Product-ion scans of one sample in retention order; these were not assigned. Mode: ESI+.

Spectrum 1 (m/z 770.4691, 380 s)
(168.104 57);(173.138 53);(198.050 43);(216.061 106);(225.218 71);(228.979 46);(268.263 110);(277.223 41);(299.259 999);(300.261 269);(301.268 48);(335.221 43);(353.174 89);(379.220 148);(422.267 138);(437.170 53);(437.195 68);(440.284 219);(441.275 99);(441.328 43);(453.202 60);(459.349 50);(485.255 54);(606.402 57);(607.415 64);(622.030 161)

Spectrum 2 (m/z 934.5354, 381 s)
(129.103 91);(143.119 160);(171.114 158);(187.108 710);(203.140 104);(209.094 98);(211.144 68);(260.158 166);(274.085 177);(299.259 198);(313.227 85);(341.221 83);(343.141 214);(359.227 93);(371.140 672);(372.140 124);(412.262 72);(456.229 253);(484.222 999);(485.226 237);(486.224 103);(499.281 94);(597.303 470);(598.308 207);(683.403 97);(684.345 84);(737.368 103);(826.409 83)

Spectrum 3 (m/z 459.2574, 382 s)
(109.102 82);(120.969 113);(136.930 57);(147.116 85);(149.096 66);(154.943 51);(172.949 96);(177.003 66);(190.967 183);(195.006 161);(228.980 170);(243.239 59);(246.989 73);(270.930 162);(281.227 76);(299.216 66);(299.260 783);(308.944 258);(326.956 116);(364.971 111);(401.194 105);(417.177 66);(419.217 999);(435.181 424);(436.187 103);(453.202 126);(456.332 55);(457.324 100)

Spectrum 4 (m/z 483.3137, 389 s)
(93.074 31);(108.085 34);(109.105 39);(124.087 31);(126.092 46);(137.098 54);(151.078 263);(165.090 52);(166.097 58);(173.127 47);(184.073 55);(191.094 51);(205.123 35);(206.131 45);(233.155 61);(303.212 38);(321.150 32);(333.242 270);(334.247 95);(348.204 36);(450.216 33);(463.234 31);(483.308 999)

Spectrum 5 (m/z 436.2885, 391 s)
(79.054 49);(81.071 48);(93.072 67);(95.087 106);(98.984 110);(105.071 63);(107.086 42);(109.101 90);(110.096 115);(121.102 62);(133.097 59);(145.105 49);(149.134 84);(155.010 131);(165.090 44);(195.986 43);(199.143 45);(203.178 56);(243.214 58);(255.217 51);(264.270 999);(265.276 106);(282.278 564);(283.286 61);(284.284 42);(362.246 107);(418.220 42);(418.274 69)

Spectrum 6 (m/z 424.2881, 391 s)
(95.089 43);(130.089 43);(131.091 49);(165.093 42);(252.271 999);(253.272 119);(270.279 280);(271.281 61);(322.307 89)

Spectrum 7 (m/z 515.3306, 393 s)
(93.071 229);(95.087 89);(107.087 230);(109.103 157);(119.086 83);(121.102 298);(123.118 98);(131.086 115);(133.103 140);(135.120 195);(137.133 71);(145.102 108);(147.118 178);(149.134 226);(159.116 153);(161.133 94);(162.137 72);(163.150 146);(173.134 243);(187.150 85);(243.212 242);(244.217 67);(261.222 999);(262.224 262);(279.228 82);(335.256 256);(353.274 85);(515.334 153)

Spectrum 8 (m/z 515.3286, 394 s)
(93.073 113);(95.085 164);(107.087 167);(109.103 160);(119.085 88);(121.103 266);(123.118 153);(131.088 186);(133.103 152);(135.117 314);(145.103 145);(147.117 162);(149.135 251);(159.118 155);(161.134 109);(163.152 174);(173.134 216);(175.149 90);(187.149 137);(243.212 327);(261.223 999);(262.229 169);(279.233 89);(335.260 220);(336.263 68);(353.271 113);(513.358 70);(515.331 152)

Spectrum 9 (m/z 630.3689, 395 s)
(98.988 143);(121.107 59);(127.039 66);(144.068 162);(147.115 59);(155.012 671);(162.037 62);(162.079 999);(163.076 119);(173.025 280);(229.046 197);(284.161 56);(288.116 52);(297.127 52);(297.270 71);(301.905 54);(325.142 57);(512.264 57);(539.306 60);(594.360 58);(624.413 69)

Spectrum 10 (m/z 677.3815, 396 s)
(117.075 14);(129.102 17);(243.173 14);(264.267 14);(290.144 14);(297.135 14);(329.166 14);(347.176 21);(347.681 19);(365.105 28);(515.319 126);(515.912 15);(516.321 19);(674.310 14);(677.372 999)

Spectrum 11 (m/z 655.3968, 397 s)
(109.102 58);(221.228 62);(239.238 545);(240.241 59);(257.249 121);(313.275 999);(314.279 142);(331.286 82)

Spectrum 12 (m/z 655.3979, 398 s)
(123.115 44);(163.058 44);(221.229 59);(239.239 624);(240.243 105);(257.249 157);(313.276 999);(314.277 215);(331.283 92)

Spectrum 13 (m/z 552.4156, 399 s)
(109.102 101);(130.088 168);(165.093 474);(166.076 73);(166.097 91);(167.072 252);(175.078 110);(176.074 68);(181.073 76);(195.025 80);(197.025 70);(197.058 63);(198.980 64);(205.192 78);(211.045 64);(217.125 95);(244.954 89);(348.326 361);(349.325 63);(411.356 136);(442.372 352);(443.370 97);(509.322 73);(516.389 999);(517.392 310);(518.391 129);(534.399 111);(535.405 104)

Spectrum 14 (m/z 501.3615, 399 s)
(104.106 140);(110.072 54);(132.103 68);(137.078 26);(187.073 27);(198.973 31);(231.023 26);(261.226 27);(333.162 28);(337.270 150);(338.269 27);(381.323 30);(408.241 25);(483.301 25);(499.335 144);(501.356 999)

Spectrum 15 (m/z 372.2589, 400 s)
(91.053 90);(103.057 135);(107.090 139);(115.053 105);(117.072 89);(123.045 999);(124.050 110);(129.071 115);(131.050 371);(133.103 111);(137.024 150);(145.064 162);(147.091 101);(149.061 475);(159.116 111);(161.061 135);(163.076 228);(173.061 99);(175.075 234);(177.094 100);(177.131 88);(185.098 101);(240.270 112);(241.271 93);(247.932 195);(250.221 85);(271.176 105);(355.956 110)

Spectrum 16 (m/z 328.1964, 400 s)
(103.056 312);(131.050 999);(132.056 64);(152.108 124);(161.061 162);(167.131 41)

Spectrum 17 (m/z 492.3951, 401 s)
(104.109 615);(105.113 73);(132.104 229);(149.099 37);(155.008 27);(165.090 70);(175.157 30);(492.391 999)

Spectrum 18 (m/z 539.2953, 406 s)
(109.029 156);(109.109 41);(110.037 51);(111.045 88);(127.041 168);(132.996 122);(149.100 44);(151.008 66);(191.002 113);(239.239 153);(257.250 45);(313.275 141);(537.304 999);(539.303 99)

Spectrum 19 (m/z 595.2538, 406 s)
(124.990 35);(162.995 49);(165.013 33);(179.025 39);(183.001 36);(201.008 160);(219.021 53);(242.988 49);(246.961 63);(264.969 191);(282.980 329);(284.983 39);(295.188 34);(300.992 627);(301.992 43);(302.988 41);(313.208 141);(331.168 32);(331.219 278);(332.226 44);(333.220 32);(357.019 99);(369.229 90);(375.032 170);(387.248 65);(535.224 88);(577.237 58);(595.247 999)

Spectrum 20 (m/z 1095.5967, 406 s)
(191.001 106);(239.238 308);(240.243 50);(313.273 116);(537.303 284);(538.306 97);(539.290 999);(540.292 280);(541.291 80)

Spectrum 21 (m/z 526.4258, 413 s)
(84.083 155);(93.067 45);(114.091 276);(130.088 873);(131.087 53);(147.116 60);(151.077 57);(198.980 81);(199.149 55);(225.093 52);(229.076 64);(245.173 50);(256.265 100);(321.326 74);(322.262 91);(322.311 697);(323.319 129);(324.325 96);(340.317 69);(348.325 66);(367.341 76);(368.338 51);(385.343 999);(386.343 267);(387.336 49);(395.324 51);(411.360 61);(526.423 526)

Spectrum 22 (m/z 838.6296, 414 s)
(114.093 39);(117.077 17);(121.100 11);(123.118 10);(126.130 25);(135.119 19);(144.143 27);(147.116 17);(149.134 15);(159.121 21);(161.133 34);(163.149 11);(173.135 24);(177.164 14);(243.213 9);(255.213 179);(256.214 28);(257.229 15);(261.228 31);(398.335 11);(415.323 10);(551.745 9);(695.495 16);(696.504 22);(820.608 46);(821.616 23);(822.599 17);(838.620 999)

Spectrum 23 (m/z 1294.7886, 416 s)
(141.059 185);(143.070 204);(155.072 999);(157.086 265);(173.078 234);(174.081 191);(191.097 311);(205.108 425);(249.135 280);(255.213 604);(256.216 198);(258.141 189);(261.224 214);(273.223 305);(345.167 183);(389.189 172);(398.338 385);(399.367 206);(416.351 894);(417.336 196);(423.271 353);(450.302 177);(838.616 362);(839.612 225)

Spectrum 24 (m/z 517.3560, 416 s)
(165.092 40);(184.076 47);(211.097 36);(275.154 51);(277.178 46);(313.168 33);(333.131 35);(351.252 68);(497.328 58);(499.325 35);(515.333 463);(517.350 999)

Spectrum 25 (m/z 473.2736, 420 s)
(161.134 97);(165.092 148);(172.952 94);(190.966 133);(192.961 81);(195.004 229);(228.980 211);(255.213 294);(270.930 185);(290.939 93);(308.948 401);(313.274 747);(326.956 168);(346.960 74);(353.265 94);(364.972 162);(365.282 87);(366.284 88);(394.312 95);(411.182 83);(412.328 258);(413.323 109);(415.223 180);(431.188 141);(433.233 999);(449.199 493);(450.202 84);(467.207 283)

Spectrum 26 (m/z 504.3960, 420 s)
(104.108 782);(105.111 35);(132.104 268);(133.106 51);(159.127 32);(203.070 38);(268.304 49);(337.271 69);(501.356 549);(502.359 372);(504.389 999)

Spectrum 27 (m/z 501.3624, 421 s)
(95.090 128);(104.109 999);(112.076 106);(127.077 100);(132.097 222);(133.102 173);(177.164 103);(200.986 133);(202.027 91);(203.071 308);(217.988 91);(218.999 101);(225.076 89);(232.114 131);(237.138 93);(257.008 151);(268.302 96);(317.183 170);(335.257 170);(337.273 923);(338.275 226);(437.207 270);(438.200 242);(471.180 100);(498.254 90);(498.334 159);(499.338 780);(499.375 543)

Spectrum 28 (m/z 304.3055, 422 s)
(91.055 761);(92.064 57);(149.092 75);(212.238 999);(213.246 111);(228.980 50);(302.317 55);(304.302 400)

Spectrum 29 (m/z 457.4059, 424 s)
(107.085 69);(109.101 82);(112.076 77);(116.073 367);(121.103 137);(130.130 57);(135.119 93);(140.073 77);(147.116 59);(151.080 71);(158.083 715);(159.117 91);(161.133 55);(165.093 298);(175.150 119);(177.166 57);(203.180 88);(204.116 62);(206.118 80);(282.277 57);(313.274 243);(314.280 111);(334.314 99);(335.264 66);(380.319 268);(398.328 617);(399.325 83);(457.402 999)

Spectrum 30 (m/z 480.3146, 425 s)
(109.103 72);(137.100 42);(165.093 999);(166.097 63);(189.131 41);(205.122 116);(339.290 480);(340.294 119)

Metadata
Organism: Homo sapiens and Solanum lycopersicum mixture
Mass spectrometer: maXis
Preparation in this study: Extraction in 70/30 MeOH/water, Oasis HLB SPE, resuspension with amitriptyline internal standard. UHPLC on Kinetex C18 or C18 polar columns, Maxis II qTOF, positive mode, triplicate injections.
Run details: material: mixture of human serum (NIST SRM 1950), human fecal extracts and tomato seedling extract; serum percent: 0; extract: 70/30 methanol/water, SPE Oasis HLB
Title: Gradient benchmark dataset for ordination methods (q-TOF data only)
